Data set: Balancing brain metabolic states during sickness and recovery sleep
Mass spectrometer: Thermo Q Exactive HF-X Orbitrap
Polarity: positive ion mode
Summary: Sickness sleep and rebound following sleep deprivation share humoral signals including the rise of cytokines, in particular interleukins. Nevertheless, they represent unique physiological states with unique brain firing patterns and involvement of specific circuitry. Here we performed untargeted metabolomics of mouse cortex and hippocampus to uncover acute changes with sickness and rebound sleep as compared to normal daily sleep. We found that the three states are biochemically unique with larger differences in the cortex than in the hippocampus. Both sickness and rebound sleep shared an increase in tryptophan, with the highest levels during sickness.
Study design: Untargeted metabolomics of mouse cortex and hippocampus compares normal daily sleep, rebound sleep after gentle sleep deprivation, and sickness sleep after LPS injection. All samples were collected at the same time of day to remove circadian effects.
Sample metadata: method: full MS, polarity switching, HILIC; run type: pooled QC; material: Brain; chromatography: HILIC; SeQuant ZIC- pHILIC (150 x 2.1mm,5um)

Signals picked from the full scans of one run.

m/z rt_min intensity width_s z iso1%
268.1036 5.61 1.2e6 5 - -
112.0869 5.61 3.7e5 8 - -
212.0889 5.63 5.3e5 32 - -
172.0603 5.65 5.2e5 33 - -
135.1015 5.66 2.8e6 11 - -
86.0600 5.66 1.2e6 13 - -
280.1387 5.66 5.3e5 13 - -
228.0977 5.66 4.0e5 15 - -
239.1388 5.68 5.0e6 110 - -
125.0709 5.68 4.2e6 6 - -
112.0505 5.68 2.3e6 14 - -
292.1499 5.68 3.0e5 14 - -
85.0284 5.70 6.1e5 9 - -
122.0811 5.72 1.9e6 10 1 6
171.0764 5.72 2.9e5 36 - -
125.0709 5.74 4.1e6 6 - -
130.0498 5.74 4.0e6 40 - -
148.0604 5.74 1.2e6 42 - -
240.1421 5.74 5.7e5 202 - -
184.0638 5.74 3.2e5 19 - -
135.1015 5.78 2.9e6 9 - -
212.0891 5.82 7.5e5 25 - -
180.1593 5.82 3.5e5 331 - -
127.0726 5.82 3.3e5 12 - -
262.1646 5.83 2.7e6 19 1 13
256.1652 5.83 2.8e5 91 - -
85.0284 5.85 1.1e6 9 - -
204.0982 5.85 7.0e5 7 - -
127.0752 5.87 3.4e5 26 - -
463.1453 5.89 4.1e5 57 - -
167.1066 5.89 2.8e5 187 - -
162.0760 5.91 5.9e6 5 - -
151.1117 5.91 3.5e5 322 - -
356.2871 5.91 2.7e5 33 - -
132.1048 5.93 5.1e5 15 - -
133.1053 5.95 4.3e6 9 1 7
322.1063 5.95 1.4e6 20 - -
212.0901 5.95 1.0e6 14 - -
250.0507 5.95 6.1e5 102 - -
124.0968 5.97 2.2e6 94 - -
